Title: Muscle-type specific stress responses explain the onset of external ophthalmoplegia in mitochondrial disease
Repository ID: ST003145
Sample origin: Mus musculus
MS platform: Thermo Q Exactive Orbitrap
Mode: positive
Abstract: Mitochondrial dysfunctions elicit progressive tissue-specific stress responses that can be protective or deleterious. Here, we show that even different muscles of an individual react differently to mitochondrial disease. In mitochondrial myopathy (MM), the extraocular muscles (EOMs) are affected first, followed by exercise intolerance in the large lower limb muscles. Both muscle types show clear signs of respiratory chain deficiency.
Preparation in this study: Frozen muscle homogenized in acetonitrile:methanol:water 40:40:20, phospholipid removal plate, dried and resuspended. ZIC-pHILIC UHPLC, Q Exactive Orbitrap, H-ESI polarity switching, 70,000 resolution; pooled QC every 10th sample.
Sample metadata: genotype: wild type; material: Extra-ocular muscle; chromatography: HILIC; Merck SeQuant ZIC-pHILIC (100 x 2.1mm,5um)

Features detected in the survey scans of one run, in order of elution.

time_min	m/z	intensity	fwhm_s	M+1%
21.39	149.023	5.5e5	21	9
21.39	391.284	3.6e5	19	27
21.39	228.232	2.6e5	24	-
21.39	113.107	2.3e5	30	-
21.39	464.373	2.3e5	17	-
21.39	252.997	1.9e5	23	-
21.39	98.984	1.6e5	23	-
21.41	177.055	1.5e5	23	-
21.41	420.319	1.4e5	20	-
21.45	383.399	1.0e5	15	-
21.47	419.315	5.4e5	21	-
21.47	516.426	1.6e5	15	27
21.47	680.479	1.4e5	12	39
21.47	327.078	1.3e5	18	-
21.49	338.341	1.0e6	17	25
21.49	366.373	1.5e5	18	-
21.49	544.457	1.4e5	13	27
21.49	163.075	1.0e5	26	-
21.51	256.263	2.5e5	19	18
21.53	83.060	1.3e6	20	-
21.55	214.126	1.4e5	16	-
21.55	200.201	1.2e5	18	-
21.55	220.169	9.9e4	20	-
21.55	144.138	9.0e4	48	-
21.57	226.122	1.8e5	17	-
21.57	284.295	9.2e4	22	-
21.57	210.196	8.6e4	37	-
21.59	404.187	2.2e5	25	31
21.59	199.188	1.0e5	23	-
21.59	163.123	9.1e4	25	-
21.59	225.196	9.0e4	18	-
21.59	548.503	8.5e4	17	38
21.61	188.958	9.1e4	26	-
21.65	122.096	1.1e5	22	-
21.67	114.066	1.8e6	13	-
21.69	104.071	1.3e6	24	-
21.69	198.185	8.0e5	24	-
21.69	222.102	3.6e5	16	14
21.75	158.096	6.3e5	19	11
21.75	264.124	1.7e5	24	-
21.77	160.112	8.5e4	17	-
21.83	114.066	1.8e6	12	-
21.85	203.183	1.3e5	60	-
21.85	213.102	1.2e5	14	25
21.89	233.111	2.9e5	17	14
21.95	104.071	1.4e6	12	-
21.97	198.128	2.3e5	16	-
22.07	104.071	1.3e6	5	-
22.11	300.992	2.2e5	23	17
22.13	288.150	1.2e5	23	-
22.17	104.071	1.5e6	20	-
22.17	82.053	9.0e5	48	-
22.23	202.180	8.8e5	74	-
22.23	193.002	1.2e5	84	-
22.31	114.066	1.9e6	12	-
22.49	114.066	2.0e6	11	-
22.49	104.071	1.4e6	5	-
22.49	82.053	8.5e5	11	-
22.55	104.071	1.2e6	6	-
22.55	132.077	1.5e5	5	-
22.69	104.071	1.3e6	14	-
22.95	104.071	1.6e6	13	-
22.95	82.053	1.2e6	51	-
22.95	132.077	1.5e5	6	-
23.19	104.071	1.3e6	19	-
23.43	114.066	1.9e6	19	-
23.43	104.071	1.4e6	8	-
23.53	114.066	1.7e6	12	-
23.61	82.053	9.8e5	7	-
23.75	114.066	1.6e6	14	-
23.87	104.071	1.3e6	22	-
23.87	82.053	1.1e6	14	-
23.89	132.077	1.2e5	8	-
